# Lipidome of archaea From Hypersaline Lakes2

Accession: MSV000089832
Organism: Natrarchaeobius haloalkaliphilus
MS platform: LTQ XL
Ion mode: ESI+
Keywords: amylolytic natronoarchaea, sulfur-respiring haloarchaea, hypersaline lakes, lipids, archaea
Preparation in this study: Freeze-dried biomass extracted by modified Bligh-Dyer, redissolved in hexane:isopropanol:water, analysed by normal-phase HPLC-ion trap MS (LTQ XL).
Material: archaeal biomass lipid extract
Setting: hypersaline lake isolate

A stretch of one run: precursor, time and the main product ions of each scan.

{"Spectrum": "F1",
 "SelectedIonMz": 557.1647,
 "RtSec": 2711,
 "Mz": [133.1399, 221.1390, 229.7821, 251.8088, 273.7999, 305.9362, 327.8693, 329.2683, 349.7366, 371.7423, 450.3057, 458.9800, 513.2562, 535.0440],
 "rel_int": [11, 18, 23, 19, 13, 18, 33, 12, 19, 16, 23, 100, 17, 16]}

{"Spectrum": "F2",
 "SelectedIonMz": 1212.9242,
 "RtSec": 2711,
 "Mz": [309.2270, 339.3311, 353.3387, 397.3757, 441.3741, 485.3793, 529.4080, 573.4299, 617.4865, 661.4483, 1193.8107, 1194.8630, 1195.8875, 1196.8199],
 "rel_int": [5, 4, 5, 5, 4, 5, 4, 4, 3, 3, 100, 63, 27, 9]}

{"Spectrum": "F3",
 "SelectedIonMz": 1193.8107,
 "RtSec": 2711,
 "Mz": [309.2640, 353.2998, 397.2763, 441.2041, 529.4456, 573.3251, 661.2999, 691.7255, 705.4549, 779.5738, 793.3608, 943.5894, 973.9116, 1149.8286],
 "rel_int": [41, 36, 76, 62, 43, 40, 31, 31, 38, 33, 49, 43, 40, 100]}

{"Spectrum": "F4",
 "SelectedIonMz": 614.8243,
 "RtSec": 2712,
 "Mz": [177.1288, 251.8594, 273.8593, 355.1057, 377.0746, 398.8167, 481.1210, 482.0296, 562.2582, 584.2308, 598.1995, 605.9859, 606.6730, 607.5820],
 "rel_int": [4, 6, 6, 5, 9, 4, 47, 6, 8, 7, 4, 100, 51, 5]}

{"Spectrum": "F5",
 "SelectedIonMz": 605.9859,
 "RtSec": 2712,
 "Mz": [133.0495, 207.8384, 221.1062, 229.8441, 251.8155, 265.2093, 295.9109, 355.0987, 376.8290, 398.7466, 472.4589, 480.9453, 562.1609, 583.9933],
 "rel_int": [7, 10, 10, 15, 13, 7, 8, 13, 11, 10, 18, 100, 13, 9]}

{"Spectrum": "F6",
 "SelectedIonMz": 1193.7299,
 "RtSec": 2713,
 "Mz": [265.0887, 337.2619, 382.9851, 529.3982, 617.3953, 661.5868, 691.2408, 705.5123, 749.6052, 753.6619, 793.6486, 943.4385, 1105.8506, 1149.8927],
 "rel_int": [67, 62, 85, 60, 67, 68, 56, 100, 93, 71, 51, 98, 62, 62]}

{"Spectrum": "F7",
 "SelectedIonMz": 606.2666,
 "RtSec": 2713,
 "Mz": [177.1864, 221.2201, 229.7814, 251.7798, 273.8703, 354.8613, 377.0677, 398.8822, 472.3538, 473.0204, 481.0987, 482.1111, 562.0612, 584.1909],
 "rel_int": [11, 15, 19, 23, 15, 15, 18, 10, 19, 11, 100, 10, 14, 18]}

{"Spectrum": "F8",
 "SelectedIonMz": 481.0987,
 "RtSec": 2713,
 "Mz": [133.1784, 177.1331, 207.7906, 221.2304, 243.2314, 251.7615, 265.3098, 273.8549, 295.8167, 309.2801, 437.0056, 459.1593, 472.5442, 473.3488],
 "rel_int": [8, 5, 4, 10, 7, 15, 8, 11, 12, 4, 13, 4, 100, 5]}

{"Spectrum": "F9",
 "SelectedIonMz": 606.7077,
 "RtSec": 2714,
 "Mz": [177.1664, 207.8698, 221.2460, 265.2502, 273.7952, 295.6832, 354.8474, 376.9427, 472.4785, 481.0681, 482.0104, 562.1724, 583.9657, 584.7368],
 "rel_int": [10, 11, 18, 6, 14, 12, 8, 13, 24, 100, 13, 13, 11, 6]}

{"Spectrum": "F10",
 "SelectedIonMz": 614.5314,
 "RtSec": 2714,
 "Mz": [229.7489, 251.8689, 273.7602, 355.1017, 376.9837, 398.6875, 420.7395, 481.1136, 481.9153, 562.2278, 584.2903, 597.4046, 605.9819, 606.6483],
 "rel_int": [7, 8, 10, 6, 9, 6, 5, 51, 5, 8, 6, 6, 100, 39]}

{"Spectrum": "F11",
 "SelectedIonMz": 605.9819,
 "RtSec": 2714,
 "Mz": [133.1637, 177.1546, 221.1360, 353.1954, 354.8286, 376.7840, 398.9449, 420.8704, 472.4153, 480.8920, 481.5050, 562.1866, 583.8611, 591.5501],
 "rel_int": [9, 13, 17, 9, 15, 12, 9, 9, 19, 100, 30, 12, 19, 10]}

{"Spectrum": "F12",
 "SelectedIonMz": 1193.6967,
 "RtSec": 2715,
 "Mz": [339.1923, 353.2785, 425.3512, 523.6412, 529.5001, 573.4318, 617.3653, 661.4938, 735.5765, 749.6373, 943.6641, 1105.7380, 1106.8213, 1149.7476],
 "rel_int": [42, 39, 46, 35, 70, 61, 66, 44, 40, 66, 73, 51, 56, 100]}

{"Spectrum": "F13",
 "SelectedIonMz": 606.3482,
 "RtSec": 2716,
 "Mz": [133.1165, 177.1777, 229.8287, 251.9051, 265.2345, 273.7727, 339.4057, 354.9669, 376.7946, 472.2874, 481.0384, 481.8871, 562.0351, 584.1817],
 "rel_int": [8, 12, 21, 17, 10, 13, 11, 17, 15, 19, 100, 10, 9, 13]}

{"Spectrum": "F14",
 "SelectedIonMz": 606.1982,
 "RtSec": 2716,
 "Mz": [133.0915, 177.2285, 221.2414, 251.7492, 273.8160, 355.0015, 377.0746, 472.5381, 480.8925, 481.5372, 562.2589, 583.9952, 584.6462, 595.3610],
 "rel_int": [16, 15, 24, 29, 30, 21, 24, 37, 100, 65, 20, 15, 14, 14]}

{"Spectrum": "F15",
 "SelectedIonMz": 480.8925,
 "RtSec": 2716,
 "Mz": [133.1321, 177.1197, 207.8564, 221.2760, 251.8526, 265.2765, 273.8750, 318.1159, 428.7957, 436.8916, 450.5522, 459.0976, 472.3560, 473.0033],
 "rel_int": [14, 6, 9, 26, 18, 10, 11, 9, 5, 12, 7, 21, 100, 69]}

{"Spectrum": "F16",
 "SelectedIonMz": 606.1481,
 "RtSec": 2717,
 "Mz": [221.1994, 251.7778, 265.2293, 273.8646, 295.7361, 354.6630, 376.8565, 420.8840, 472.4371, 481.0080, 561.9139, 562.6217, 583.9647, 591.3806],
 "rel_int": [13, 13, 7, 16, 9, 11, 15, 8, 16, 100, 6, 6, 12, 8]}

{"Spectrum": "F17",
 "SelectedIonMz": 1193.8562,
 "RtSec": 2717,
 "Mz": [265.3297, 309.1974, 441.1602, 485.3836, 529.3704, 573.4631, 603.6662, 617.4488, 749.4646, 855.7410, 912.5611, 943.7285, 1105.9133, 1106.8499],
 "rel_int": [42, 44, 54, 70, 92, 67, 37, 40, 55, 35, 49, 100, 83, 68]}

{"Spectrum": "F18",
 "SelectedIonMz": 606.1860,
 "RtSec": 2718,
 "Mz": [177.1566, 221.2426, 229.7780, 265.2716, 273.8328, 354.7874, 376.9450, 383.3089, 398.9678, 472.5450, 481.1054, 562.2429, 584.1968, 591.4499],
 "rel_int": [7, 11, 16, 5, 11, 7, 10, 6, 6, 22, 100, 12, 14, 5]}

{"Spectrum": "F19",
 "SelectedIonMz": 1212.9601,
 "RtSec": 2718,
 "Mz": [309.1727, 339.3452, 353.2700, 383.3018, 485.3640, 529.3250, 573.4017, 617.5416, 661.4538, 943.5987, 1193.8425, 1194.8552, 1195.7577, 1196.6864],
 "rel_int": [4, 4, 4, 3, 3, 4, 3, 4, 4, 3, 100, 56, 23, 5]}

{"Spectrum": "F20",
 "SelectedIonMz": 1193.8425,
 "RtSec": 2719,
 "Mz": [309.3575, 339.2332, 383.3103, 397.3088, 441.3871, 485.4285, 573.5062, 705.3912, 735.5165, 943.5270, 955.7695, 1105.7899, 1106.8462, 1149.9016],
 "rel_int": [56, 36, 44, 41, 36, 40, 76, 37, 44, 64, 36, 51, 45, 100]}

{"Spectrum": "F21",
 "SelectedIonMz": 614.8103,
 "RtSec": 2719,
 "Mz": [177.2109, 221.1755, 339.4191, 354.9671, 377.0312, 421.0279, 472.5200, 480.8635, 481.5820, 562.2770, 583.9787, 584.7162, 605.9527, 606.6879],
 "rel_int": [4, 4, 4, 5, 7, 4, 5, 28, 22, 9, 4, 4, 100, 43]}

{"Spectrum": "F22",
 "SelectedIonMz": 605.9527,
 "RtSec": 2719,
 "Mz": [221.1686, 243.2442, 251.7687, 273.8105, 295.8507, 339.2830, 354.9836, 376.7250, 398.7641, 472.4914, 480.9358, 562.1183, 583.9908, 591.5461],
 "rel_int": [10, 8, 14, 9, 8, 5, 9, 6, 7, 14, 100, 10, 5, 5]}

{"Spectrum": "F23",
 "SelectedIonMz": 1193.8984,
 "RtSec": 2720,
 "Mz": [309.3108, 339.3999, 397.3236, 441.5236, 485.3136, 529.3707, 573.5327, 661.7232, 749.4109, 823.5650, 943.6042, 1105.8149, 1106.8931, 1149.7574],
 "rel_int": [65, 100, 61, 95, 75, 63, 76, 94, 73, 62, 76, 91, 84, 84]}

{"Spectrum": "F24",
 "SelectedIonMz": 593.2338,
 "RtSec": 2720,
 "Mz": [133.1222, 177.2133, 221.2147, 229.7555, 295.8763, 319.7545, 341.7713, 357.1648, 363.9136, 385.8370, 472.4940, 480.9696, 548.9059, 571.2251],
 "rel_int": [12, 18, 23, 15, 10, 20, 36, 14, 20, 9, 21, 100, 14, 21]}

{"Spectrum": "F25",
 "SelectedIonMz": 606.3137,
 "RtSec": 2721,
 "Mz": [177.1364, 207.7806, 221.1781, 251.7243, 273.8569, 295.7776, 339.4070, 376.8371, 472.5486, 481.0485, 482.0355, 562.2657, 584.6609, 595.6508],
 "rel_int": [11, 9, 20, 23, 14, 12, 10, 10, 21, 100, 12, 16, 8, 21]}

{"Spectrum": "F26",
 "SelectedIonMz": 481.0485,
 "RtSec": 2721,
 "Mz": [133.1230, 207.7927, 221.1636, 273.7509, 287.1186, 295.8668, 428.2361, 429.2513, 436.8436, 437.6797, 450.8731, 458.7615, 472.5038, 473.4738],
 "rel_int": [10, 5, 12, 6, 9, 9, 6, 8, 12, 4, 4, 5, 100, 4]}

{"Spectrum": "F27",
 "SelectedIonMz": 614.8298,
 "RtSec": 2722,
 "Mz": [221.1698, 251.7845, 273.8435, 295.7091, 376.9022, 383.2668, 398.7567, 420.9042, 480.8780, 481.5779, 562.1306, 584.0081, 606.0170, 606.6856],
 "rel_int": [5, 7, 8, 6, 7, 4, 5, 5, 28, 19, 6, 4, 100, 47]}

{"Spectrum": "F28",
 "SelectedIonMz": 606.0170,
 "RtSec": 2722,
 "Mz": [177.1791, 199.2060, 221.2119, 229.7407, 251.7591, 265.2236, 273.8851, 354.7613, 376.8875, 383.2399, 472.5616, 481.0220, 562.0346, 584.2038],
 "rel_int": [8, 7, 15, 10, 13, 6, 15, 9, 10, 6, 16, 100, 9, 11]}

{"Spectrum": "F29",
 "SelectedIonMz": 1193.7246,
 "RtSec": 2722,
 "Mz": [309.2943, 339.2551, 353.2938, 381.3344, 441.3784, 485.4722, 529.4755, 603.6060, 617.4011, 661.5177, 841.7348, 943.8372, 1105.7394, 1149.6775],
 "rel_int": [52, 35, 28, 30, 57, 47, 42, 25, 44, 36, 34, 24, 34, 100]}

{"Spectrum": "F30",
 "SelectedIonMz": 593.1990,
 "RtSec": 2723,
 "Mz": [133.1454, 177.1313, 221.2433, 251.7639, 265.2769, 273.7990, 295.7103, 319.8580, 341.9512, 363.9155, 472.3149, 481.0483, 549.0735, 571.0346],
 "rel_int": [12, 12, 19, 24, 11, 20, 12, 11, 34, 17, 19, 100, 26, 20]}
